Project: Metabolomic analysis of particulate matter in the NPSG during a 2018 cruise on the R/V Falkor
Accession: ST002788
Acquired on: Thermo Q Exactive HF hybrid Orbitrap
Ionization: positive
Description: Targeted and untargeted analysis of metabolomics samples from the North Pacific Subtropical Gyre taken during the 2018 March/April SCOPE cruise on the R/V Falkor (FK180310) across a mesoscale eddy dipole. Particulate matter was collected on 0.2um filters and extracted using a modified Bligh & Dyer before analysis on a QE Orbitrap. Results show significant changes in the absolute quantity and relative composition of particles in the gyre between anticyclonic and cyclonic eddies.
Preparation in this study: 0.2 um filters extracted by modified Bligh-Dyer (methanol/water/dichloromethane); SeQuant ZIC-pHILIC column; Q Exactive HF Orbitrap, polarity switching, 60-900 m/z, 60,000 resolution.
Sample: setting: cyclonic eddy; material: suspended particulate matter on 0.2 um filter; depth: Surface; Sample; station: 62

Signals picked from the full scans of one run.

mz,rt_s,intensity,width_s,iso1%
177.091,1130,3.8e4,11,-
102.022,1132,1.8e5,222,-
95.049,1134,5.5e4,9,-
184.057,1135,4.7e4,105,-
341.196,1135,4.0e4,78,-
420.259,1135,3.9e4,42,-
152.036,1137,9.8e4,189,-
117.103,1137,3.8e4,33,-
316.212,1139,3.9e4,21,-
95.050,1146,6.8e4,29,-
143.030,1146,5.7e4,107,-
125.020,1147,4.4e4,94,-
311.185,1147,3.9e4,9,-
105.043,1147,3.9e4,30,-
75.100,1148,1.1e5,417,-
224.128,1148,4.0e4,27,-
112.062,1149,5.7e4,16,-
140.997,1151,6.5e4,73,-
238.951,1151,4.1e4,30,-
212.212,1151,3.7e4,48,-
182.024,1152,1.7e5,325,-
95.546,1152,4.0e4,31,-
136.022,1153,4.0e4,38,-
118.035,1156,1.6e5,241,-
223.021,1156,4.1e4,89,-
223.097,1157,3.8e4,55,-
236.953,1157,9.4e4,65,-
126.035,1157,4.0e4,16,-
345.916,1157,3.8e4,23,-
239.964,1158,5.4e4,74,-
121.065,1158,4.5e4,82,-
158.027,1161,3.9e4,31,-
116.002,1162,2.4e5,339,-
303.959,1162,5.2e4,86,-
237.954,1162,4.1e4,55,-
183.078,1162,3.7e4,16,-
186.961,1163,3.9e4,19,-
303.926,1163,3.9e4,18,-
138.066,1163,3.8e4,15,-
143.040,1164,4.7e4,115,-
94.546,1165,2.5e5,19,-
165.114,1165,3.9e4,12,-
94.546,1168,2.5e5,21,-
95.050,1169,6.9e4,6,-
90.526,1169,3.8e4,15,-
95.050,1173,6.3e4,8,-
302.925,1174,7.0e4,38,-
179.997,1176,6.3e4,74,-
368.897,1176,5.9e4,27,-
195.975,1177,1.7e5,93,-
221.023,1179,1.5e5,111,-
223.987,1179,1.0e5,81,-
267.977,1179,6.6e4,59,-
196.974,1180,3.8e4,19,-
154.948,1182,5.7e4,50,-
222.024,1182,4.3e4,76,-
94.547,1183,2.3e5,20,-
261.946,1183,1.2e5,23,-
222.953,1183,7.9e4,28,-
112.087,1183,4.5e4,39,-
244.935,1184,2.9e5,21,-
219.989,1184,2.9e5,25,22
220.920,1184,1.2e5,31,-
178.963,1184,7.2e4,18,-
95.049,1184,5.5e4,6,-
198.149,1184,3.7e4,14,-
174.946,1185,1.3e5,48,-
80.980,1185,1.0e5,25,-
288.924,1185,9.0e4,20,-
300.904,1185,7.9e4,18,-
299.148,1185,5.3e4,9,-
260.912,1186,1.8e5,17,-
218.955,1186,1.4e5,21,-
179.011,1186,9.3e4,17,-
289.958,1186,5.9e4,17,-
327.918,1186,3.8e4,11,-
94.546,1187,2.5e5,22,-
148.967,1187,1.1e5,28,-
285.928,1187,9.2e4,29,-
190.924,1187,6.7e4,12,-
245.969,1187,6.0e4,18,-
136.087,1187,3.7e4,5,-
105.954,1188,5.1e4,5,-
458.827,1188,9.3e4,19,-
96.045,1188,7.3e4,222,-
180.940,1188,5.7e4,10,-
82.946,1188,5.0e4,10,-
385.183,1188,4.2e4,10,-
350.899,1189,2.4e5,30,38
416.871,1189,2.4e5,24,-
140.017,1189,1.4e5,20,-
165.012,1189,1.3e5,30,-
286.924,1189,1.1e5,20,-
376.878,1189,1.1e5,23,-
326.884,1189,1.1e5,21,-
187.978,1189,1.0e5,29,-
246.932,1189,8.7e4,17,-
245.935,1189,7.7e4,20,-
335.978,1189,6.2e4,6,-
95.049,1189,5.6e4,11,-
